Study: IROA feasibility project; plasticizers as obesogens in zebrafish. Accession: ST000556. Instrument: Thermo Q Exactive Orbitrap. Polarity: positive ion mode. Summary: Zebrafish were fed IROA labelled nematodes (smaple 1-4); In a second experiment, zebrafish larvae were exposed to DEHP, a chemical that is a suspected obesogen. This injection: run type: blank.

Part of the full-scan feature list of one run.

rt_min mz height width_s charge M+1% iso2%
10.64 114.017 4.3e4 221 - - -
10.64 153.091 4.2e4 4 - - -
10.64 99.505 2.0e4 6 - - -
10.65 102.006 9.2e4 4 - - -
10.65 217.106 1.6e4 5 - - -
10.65 239.164 2.0e4 2 - - -
10.66 135.080 1.6e4 3 - - -
10.66 155.143 4.9e4 9 - - -
10.67 601.187 6.3e4 2 1 30 -
10.67 251.162 2.1e4 4 - - -
10.67 73.532 5.5e4 4 - - -
10.67 116.015 1.7e4 4 - - -
10.68 99.014 5.8e4 4 - - -
10.68 191.164 1.6e4 2 - - -
10.69 83.517 7.1e4 3 - - -
10.69 676.479 1.9e4 5 - - -
10.69 90.506 5.9e4 3 - - -
10.69 123.080 5.1e4 6 - - -
10.69 215.127 3.5e4 3 - - -
10.69 181.122 2.9e4 5 - - -
10.69 115.075 2.8e4 7 - - -
10.69 211.132 2.2e4 6 - - -
10.70 99.014 5.2e4 16 - - -
10.70 90.518 2.5e4 2 - - -
10.71 90.548 6.4e4 8 - - -
10.71 167.070 5.8e4 3 - - -
10.71 83.037 3.9e4 8 - - -
10.71 81.540 1.8e4 11 - - -
10.72 183.116 2.8e4 2 - - -
10.72 90.507 6.3e4 3 - - -
10.72 214.180 3.4e4 12 - - -
10.72 199.180 2.4e4 118 - - -
10.73 210.185 3.2e4 2 - - -
10.73 327.141 2.5e4 2 - - -
10.73 250.177 2.0e4 2 - - -
10.73 245.165 4.1e4 3 1 23 -
10.74 73.532 5.8e4 2 - - -
10.74 236.161 4.1e4 13 - - -
10.75 183.137 2.1e4 5 - - -
10.75 139.075 1.8e4 9 - - -
10.75 89.507 1.3e5 1 - - -
10.75 558.418 1.1e5 5 1 35 9
10.75 102.062 8.0e4 4 - - -
10.75 201.148 3.7e4 2 - - -
10.75 563.376 2.8e4 5 1 35 -
10.76 541.395 3.4e4 5 - - -
10.76 91.504 2.9e4 9 - - -
10.76 100.533 1.7e4 2 - - -
10.77 227.164 6.9e4 3 1 14 -
10.77 81.014 1.8e4 3 - - -
10.78 77.998 3.1e4 42 - - -
10.79 73.532 6.7e4 3 - - -
10.79 83.517 6.2e4 3 - - -
10.79 261.109 2.7e4 3 - - -
10.79 81.501 1.8e4 8 - - -
10.80 106.029 5.6e4 151 - - -
10.80 151.112 4.4e4 5 - - -
10.80 109.065 3.7e4 3 - - -
10.80 82.519 2.3e4 10 - - -
10.80 146.499 1.6e4 1 - - -
10.80 263.161 5.3e4 20 1 20 -
10.81 327.141 7.5e4 3 1 15 -
10.81 265.176 1.9e4 4 - - -
10.81 88.023 1.3e5 4 - - -
10.82 73.532 6.4e4 1 - - -
10.82 223.169 3.3e4 18 - - -
10.83 83.517 6.8e4 7 - - -
10.83 209.153 2.2e4 6 - - -
10.85 241.143 1.8e4 4 - - -
10.85 467.092 4.0e4 2 - - -
10.86 91.504 2.8e4 13 - - -
10.86 178.111 6.5e4 57 - - -
10.86 73.532 5.8e4 4 - - -
10.86 141.127 2.3e4 6 - - -
10.87 90.506 6.3e4 4 - - -
10.87 123.116 2.7e4 5 - - -
10.88 224.146 1.8e4 2 - - -
10.88 353.218 1.6e4 3 - - -
10.89 99.055 1.1e5 101 - - -
10.89 94.546 9.8e4 244 - - -
10.89 112.037 1.6e4 1 - - -
10.89 109.022 9.1e4 43 - - -
10.89 199.132 1.7e4 4 - - -
10.89 339.141 1.6e4 2 - - -
10.90 207.135 3.7e4 2 - - -
10.90 90.549 5.8e4 7 - - -
10.90 181.122 2.3e4 4 - - -
10.90 132.531 2.2e4 5 - - -
10.90 127.989 1.9e4 1 - - -
10.90 157.045 1.7e4 4 - - -
10.91 467.092 4.4e4 2 1 24 -
10.91 249.206 2.5e4 3 - - -
10.91 171.138 4.3e4 4 - - -
10.92 156.984 2.9e4 187 - - -
10.92 271.188 1.6e4 3 - - -
10.92 104.507 1.6e4 6 - - -
10.93 163.075 5.0e4 4 - - -
10.93 227.128 1.7e4 4 - - -
10.93 96.055 1.6e4 7 - - -
10.93 341.157 1.6e4 2 - - -
10.93 123.055 1.7e4 14 - - -
10.94 102.063 7.2e4 2 - - -
10.94 90.550 4.6e4 4 - - -
10.94 102.007 9.5e4 5 - - -
10.94 90.505 5.8e4 10 - - -
10.94 239.127 3.6e4 3 - - -
10.95 70.514 2.8e4 48 - - -
10.95 73.532 5.9e4 4 - - -
10.95 90.507 5.9e4 2 - - -
10.96 139.111 5.4e4 5 1 11 -
10.96 213.600 1.7e4 2 - - -
10.96 163.111 6.9e4 3 - - -
10.96 167.143 2.9e4 4 - - -
10.96 197.625 2.4e4 2 - - -
10.96 185.100 2.3e4 2 - - -
10.96 410.221 1.9e4 2 - - -
10.96 133.101 3.4e4 4 - - -
10.96 165.127 2.5e4 2 - - -
10.96 369.192 2.2e4 3 - - -
10.96 277.215 2.0e4 2 - - -
10.97 185.153 7.4e4 3 1 14 -
10.97 90.505 6.0e4 4 - - -
10.97 348.274 5.5e4 2 1 27 -
10.97 207.136 5.2e4 3 - - -
10.97 183.137 2.7e4 4 - - -
10.97 194.106 2.1e4 2 - - -
10.97 99.557 2.0e4 7 - - -
10.98 83.517 4.9e4 2 - - -
10.98 125.096 3.1e4 9 - - -
10.98 81.540 1.6e4 9 - - -
10.99 143.106 5.0e4 6 - - -
10.99 166.112 5.0e4 6 - - -
10.99 366.283 1.1e5 4 1 22 -
10.99 371.239 7.0e4 4 1 21 -
10.99 349.257 6.1e4 4 - - -
10.99 235.130 2.4e4 3 - - -
11.00 73.532 5.4e4 1 - - -
11.00 83.037 4.0e4 19 - - -
11.00 221.073 3.5e4 3 - - -
11.00 231.158 6.6e4 2 - - -
11.00 176.083 2.1e4 2 - - -
11.01 327.141 7.4e4 3 1 19 -
11.01 213.148 3.8e4 3 - - -
11.01 253.104 2.8e4 3 - - -
11.01 83.517 6.3e4 3 - - -
11.01 91.504 2.2e4 4 - - -
11.02 102.008 8.8e4 4 - - -
11.02 99.504 1.8e4 10 - - -
11.02 81.502 1.7e4 3 - - -
11.03 97.076 7.7e4 102 - - -
11.04 73.532 5.5e4 3 - - -
11.04 158.190 1.7e4 1 - - -
11.04 200.073 3.1e4 3 - - -
11.05 290.268 2.5e4 2 - - -
11.05 341.157 3.1e4 3 - - -
11.06 89.507 1.3e5 4 - - -
11.06 239.127 9.4e4 3 1 14 -
11.06 163.075 5.1e4 4 - - -
11.06 73.532 5.8e4 3 - - -
11.07 88.023 1.3e5 1 - - -
11.07 163.038 4.1e4 3 - - -
11.07 195.065 2.2e4 2 - - -
11.08 277.216 1.8e4 2 - - -
11.08 103.507 1.7e4 9 - - -
11.08 327.141 1.3e5 2 1 16 -
11.08 222.118 8.7e4 4 2 27 -
11.08 348.275 5.8e4 2 1 24 -
11.08 385.183 3.5e4 2 - - -
11.08 211.132 2.2e4 3 - - -
11.08 322.186 2.1e4 2 - - -
11.09 83.517 6.4e4 4 - - -
11.09 197.625 3.1e4 2 - - -
11.09 284.961 2.6e4 2 - - -
11.09 286.958 2.1e4 2 - - -
11.09 544.346 2.1e4 4 - - -
11.09 369.192 2.0e4 2 - - -
11.09 350.218 1.9e4 2 - - -
11.09 185.100 1.8e4 1 - - -
11.09 343.114 1.6e4 3 - - -
11.09 443.238 1.7e4 4 - - -
11.09 410.220 1.7e4 2 - - -
11.09 88.023 1.3e5 49 - - -
11.09 387.274 6.7e4 4 1 25 -
11.09 72.009 1.6e4 6 - - -
11.09 213.600 1.6e4 2 - - -
11.10 192.138 8.1e4 2 1 17 -
11.10 343.187 3.5e4 2 - - -
11.10 81.014 2.0e4 4 - - -
11.11 73.532 5.3e4 1 - - -
11.11 181.159 3.4e4 2 - - -
11.11 83.517 5.8e4 1 - - -
11.11 213.185 3.5e4 2 - - -
11.11 365.169 2.0e4 2 - - -
11.11 146.583 1.8e4 2 - - -
11.12 199.169 7.7e4 3 1 14 -
11.12 90.507 5.3e4 2 - - -
11.12 599.436 2.6e4 5 - - -
11.12 616.460 7.7e4 6 1 40 6
11.12 181.086 5.4e4 4 - - -
11.12 253.143 2.8e4 3 - - -
